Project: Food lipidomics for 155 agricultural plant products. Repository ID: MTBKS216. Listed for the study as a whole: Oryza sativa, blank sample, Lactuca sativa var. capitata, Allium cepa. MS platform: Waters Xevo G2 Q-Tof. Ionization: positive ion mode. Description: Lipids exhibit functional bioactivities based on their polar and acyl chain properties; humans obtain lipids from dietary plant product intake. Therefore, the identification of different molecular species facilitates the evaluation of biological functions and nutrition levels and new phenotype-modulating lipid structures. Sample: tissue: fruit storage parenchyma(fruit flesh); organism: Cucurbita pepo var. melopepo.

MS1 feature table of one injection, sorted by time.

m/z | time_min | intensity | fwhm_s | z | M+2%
877.794 | 11.19 | 4.8e2 | 2 | - | -
809.746 | 11.19 | 4.6e2 | 2 | - | -
837.767 | 11.19 | 4.5e2 | 4 | - | -
822.752 | 11.19 | 1.7e3 | 6 | - | -
267.146 | 11.19 | 9.5e2 | 7 | - | -
714.514 | 11.19 | 5.6e2 | 2 | - | -
851.800 | 11.19 | 5.6e2 | 2 | - | -
207.155 | 11.19 | 5.1e2 | 2 | - | -
384.351 | 11.19 | 4.8e2 | 1 | - | -
876.810 | 11.20 | 5.5e2 | 2 | - | -
837.793 | 11.20 | 5.2e2 | 3 | - | -
834.761 | 11.20 | 5.1e2 | 4 | - | -
188.957 | 11.20 | 1.8e3 | 2 | - | -
427.371 | 11.20 | 1.7e3 | 2 | - | -
850.778 | 11.20 | 1.1e3 | 6 | - | -
338.341 | 11.20 | 1.0e3 | 2 | - | -
450.342 | 11.20 | 4.8e2 | 3 | - | -
441.307 | 11.20 | 4.5e2 | 2 | - | -
117.093 | 11.21 | 6.0e2 | 2 | - | -
241.700 | 11.21 | 4.9e2 | 2 | - | -
836.788 | 11.21 | 4.8e2 | 2 | - | -
906.841 | 11.21 | 4.6e2 | 3 | - | -
810.752 | 11.21 | 1.8e3 | 5 | - | -
444.397 | 11.21 | 1.2e3 | 2 | - | -
413.262 | 11.21 | 8.0e2 | 3 | - | -
876.784 | 11.21 | 7.7e2 | 2 | - | -
900.786 | 11.21 | 5.5e2 | 2 | - | -
1003.929 | 11.21 | 5.3e2 | 3 | - | -
852.794 | 11.21 | 5.2e2 | 6 | - | -
226.182 | 11.21 | 5.1e2 | 3 | - | -
716.510 | 11.21 | 4.8e2 | 4 | - | -
428.375 | 11.22 | 6.5e2 | 6 | - | -
129.107 | 11.22 | 1.2e3 | 2 | - | -
963.902 | 11.22 | 1.2e3 | 3 | 1 | -
695.452 | 11.22 | 1.1e3 | 2 | - | -
808.728 | 11.22 | 9.5e2 | 6 | 1 | -
823.757 | 11.22 | 8.2e2 | 3 | - | -
717.447 | 11.22 | 6.2e2 | 2 | - | -
356.270 | 11.22 | 5.6e2 | 2 | - | -
111.117 | 11.22 | 5.1e2 | 2 | - | -
179.073 | 11.22 | 4.9e2 | 5 | - | -
938.899 | 11.22 | 4.7e2 | 3 | - | -
848.780 | 11.23 | 7.1e2 | 2 | - | -
241.708 | 11.23 | 5.9e2 | 2 | - | -
171.146 | 11.23 | 1.3e3 | 2 | - | -
279.155 | 11.23 | 8.4e2 | 2 | - | -
851.779 | 11.23 | 5.7e2 | 3 | - | -
241.203 | 11.23 | 1.6e3 | 5 | - | -
782.728 | 11.23 | 8.6e2 | 1 | - | -
768.693 | 11.23 | 6.0e2 | 2 | - | -
693.436 | 11.23 | 4.7e2 | 3 | - | -
836.767 | 11.24 | 1.2e3 | 8 | - | -
420.326 | 11.24 | 1.1e3 | 2 | - | -
834.735 | 11.24 | 7.6e2 | 2 | - | -
117.089 | 11.24 | 4.7e2 | 5 | - | -
449.328 | 11.24 | 9.1e2 | 4 | - | -
125.931 | 11.24 | 6.8e2 | 1 | - | -
693.451 | 11.24 | 4.5e2 | 3 | - | -
824.772 | 11.25 | 1.3e3 | 2 | 1 | -
338.344 | 11.25 | 9.2e2 | 3 | - | -
444.398 | 11.25 | 6.1e2 | 1 | - | -
864.792 | 11.25 | 5.3e2 | 1 | - | -
783.728 | 11.25 | 4.6e2 | 3 | - | -
823.746 | 11.25 | 1.1e3 | 2 | - | -
837.767 | 11.25 | 5.2e2 | 2 | - | -
878.807 | 11.25 | 4.9e2 | 1 | - | -
852.800 | 11.26 | 9.0e2 | 2 | - | -
267.148 | 11.26 | 6.4e2 | 1 | - | -
903.798 | 11.26 | 5.3e2 | 2 | - | -
116.112 | 11.26 | 4.5e2 | 1 | - | -
794.704 | 11.27 | 8.5e2 | 5 | - | -
936.893 | 11.27 | 8.1e2 | 1 | - | -
848.763 | 11.27 | 8.0e2 | 4 | - | -
199.171 | 11.27 | 5.1e2 | 2 | - | -
769.702 | 11.27 | 5.0e2 | 2 | - | -
962.950 | 11.27 | 8.2e2 | 2 | - | -
102.093 | 11.27 | 7.9e2 | 3 | - | -
478.349 | 11.27 | 5.2e2 | 2 | - | -
312.362 | 11.27 | 4.7e2 | 3 | - | -
163.133 | 11.27 | 4.7e2 | 7 | - | -
129.102 | 11.28 | 1.2e3 | 3 | - | -
226.175 | 11.28 | 7.6e2 | 1 | - | -
780.706 | 11.28 | 7.4e2 | 1 | - | -
519.291 | 11.28 | 1.3e3 | 7 | 1 | -
809.741 | 11.28 | 7.3e2 | 2 | - | -
902.823 | 11.28 | 4.9e2 | 5 | - | -
139.048 | 11.29 | 7.7e2 | 4 | - | -
400.346 | 11.29 | 4.6e2 | 3 | - | -
989.936 | 11.29 | 1.0e3 | 4 | - | -
990.920 | 11.29 | 6.2e2 | 2 | - | -
809.760 | 11.29 | 4.6e2 | 1 | - | -
783.716 | 11.30 | 5.9e2 | 2 | - | -
518.303 | 11.30 | 5.1e2 | 4 | - | -
188.957 | 11.30 | 1.7e3 | 5 | - | -
690.502 | 11.30 | 1.3e3 | 11 | - | -
951.909 | 11.30 | 1.2e3 | 4 | - | -
420.326 | 11.30 | 9.3e2 | 2 | - | -
151.097 | 11.30 | 8.6e2 | 4 | - | -
898.766 | 11.30 | 6.7e2 | 3 | - | -
797.736 | 11.30 | 6.7e2 | 9 | - | -
838.777 | 11.31 | 1.2e3 | 6 | - | -
399.347 | 11.31 | 1.1e3 | 4 | - | -
824.748 | 11.31 | 9.9e2 | 1 | - | -
989.908 | 11.31 | 9.1e2 | 2 | - | -
195.125 | 11.31 | 6.2e2 | 3 | - | -
167.037 | 11.31 | 5.5e2 | 2 | - | -
433.318 | 11.31 | 4.6e2 | 2 | - | -
450.326 | 11.31 | 4.6e2 | 2 | - | -
241.204 | 11.31 | 1.6e3 | 7 | - | -
371.313 | 11.31 | 9.4e2 | 7 | - | -
808.747 | 11.31 | 8.8e2 | 1 | - | -
963.939 | 11.31 | 8.7e2 | 2 | - | -
428.391 | 11.31 | 6.0e2 | 2 | - | -
864.782 | 11.31 | 6.0e2 | 5 | - | -
179.072 | 11.31 | 5.7e2 | 4 | - | -
182.188 | 11.31 | 7.6e2 | 3 | - | -
781.691 | 11.31 | 7.3e2 | 2 | - | -
338.338 | 11.31 | 7.2e2 | 3 | - | -
768.716 | 11.31 | 6.4e2 | 2 | - | -
689.511 | 11.31 | 4.5e2 | 5 | - | -
689.491 | 11.32 | 5.6e2 | 3 | - | -
754.682 | 11.32 | 4.5e2 | 4 | - | -
171.150 | 11.32 | 1.0e3 | 9 | - | -
963.913 | 11.32 | 5.8e2 | 3 | - | -
167.031 | 11.32 | 5.2e2 | 2 | - | -
768.693 | 11.32 | 4.9e2 | 3 | - | -
241.699 | 11.32 | 4.5e2 | 2 | - | -
267.146 | 11.33 | 1.1e3 | 7 | - | -
835.759 | 11.33 | 6.6e2 | 2 | - | -
782.727 | 11.33 | 6.3e2 | 5 | - | -
428.381 | 11.33 | 5.5e2 | 6 | - | -
936.890 | 11.33 | 5.0e2 | 2 | - | -
119.089 | 11.33 | 5.0e2 | 7 | - | -
244.188 | 11.33 | 9.6e2 | 2 | - | -
400.356 | 11.33 | 8.7e2 | 2 | - | -
848.758 | 11.33 | 8.0e2 | 2 | - | -
712.505 | 11.33 | 5.2e2 | 3 | - | -
796.718 | 11.34 | 9.7e2 | 2 | - | -
413.267 | 11.34 | 9.6e2 | 3 | - | -
384.348 | 11.34 | 7.0e2 | 2 | - | -
837.745 | 11.34 | 5.5e2 | 6 | - | -
988.920 | 11.34 | 1.3e3 | 8 | - | -
139.043 | 11.34 | 9.4e2 | 1 | - | -
951.953 | 11.34 | 7.1e2 | 2 | - | -
847.754 | 11.34 | 6.1e2 | 1 | - | -
874.780 | 11.34 | 5.0e2 | 6 | - | -
111.091 | 11.34 | 4.6e2 | 3 | - | -
950.902 | 11.34 | 1.8e3 | 5 | - | -
517.296 | 11.34 | 1.6e3 | 18 | - | -
279.160 | 11.34 | 1.5e3 | 7 | - | -
836.785 | 11.34 | 9.6e2 | 2 | - | -
267.144 | 11.34 | 8.2e2 | 4 | - | -
872.767 | 11.34 | 5.4e2 | 1 | - | -
441.297 | 11.34 | 4.8e2 | 5 | - | -
199.176 | 11.34 | 4.7e2 | 3 | - | -
177.055 | 11.34 | 4.5e2 | 2 | - | -
190.959 | 11.35 | 1.6e3 | 6 | - | -
809.730 | 11.35 | 8.5e2 | 4 | - | -
825.776 | 11.35 | 5.3e2 | 4 | - | -
151.090 | 11.35 | 4.8e2 | 2 | - | -
338.342 | 11.35 | 1.1e3 | 7 | - | -
399.337 | 11.35 | 1.0e3 | 2 | - | -
198.159 | 11.35 | 6.7e2 | 3 | - | -
520.299 | 11.35 | 4.8e2 | 2 | - | -
822.774 | 11.36 | 8.5e2 | 3 | - | -
902.792 | 11.36 | 8.1e2 | 2 | - | -
444.405 | 11.36 | 7.8e2 | 7 | - | -
714.525 | 11.36 | 5.2e2 | 1 | - | -
834.771 | 11.36 | 5.1e2 | 3 | - | -
768.687 | 11.36 | 4.9e2 | 3 | - | -
691.501 | 11.36 | 4.9e2 | 3 | - | -
102.096 | 11.36 | 4.5e2 | 2 | - | -
836.768 | 11.36 | 1.3e3 | 3 | - | -
810.742 | 11.36 | 8.9e2 | 2 | - | -
393.288 | 11.36 | 8.9e2 | 1 | - | -
978.925 | 11.36 | 4.7e2 | 2 | - | -
903.810 | 11.36 | 4.6e2 | 2 | - | -
950.922 | 11.37 | 1.5e3 | 2 | - | -
504.322 | 11.37 | 5.0e2 | 3 | - | -
901.802 | 11.37 | 4.7e2 | 3 | - | -
103.112 | 11.37 | 1.4e3 | 6 | - | -
311.161 | 11.37 | 6.7e2 | 7 | - | -
477.367 | 11.37 | 5.8e2 | 3 | - | -
519.291 | 11.38 | 1.1e3 | 3 | - | -
796.738 | 11.38 | 9.8e2 | 3 | - | -
850.781 | 11.38 | 9.6e2 | 5 | - | -
952.910 | 11.38 | 6.5e2 | 2 | - | -
199.170 | 11.38 | 6.2e2 | 2 | - | -
433.327 | 11.38 | 5.7e2 | 2 | - | -
488.371 | 11.38 | 5.1e2 | 2 | - | -
156.113 | 11.38 | 5.1e2 | 9 | - | -
428.389 | 11.38 | 9.3e2 | 4 | - | -
866.794 | 11.38 | 5.1e2 | 2 | - | -
848.775 | 11.38 | 1.1e3 | 2 | - | -
795.734 | 11.38 | 7.2e2 | 2 | - | -
400.352 | 11.38 | 7.1e2 | 1 | - | -
825.761 | 11.38 | 5.5e2 | 2 | - | -
903.828 | 11.38 | 4.8e2 | 4 | - | -
519.304 | 11.39 | 1.1e3 | 2 | - | -
821.731 | 11.39 | 7.6e2 | 5 | - | -
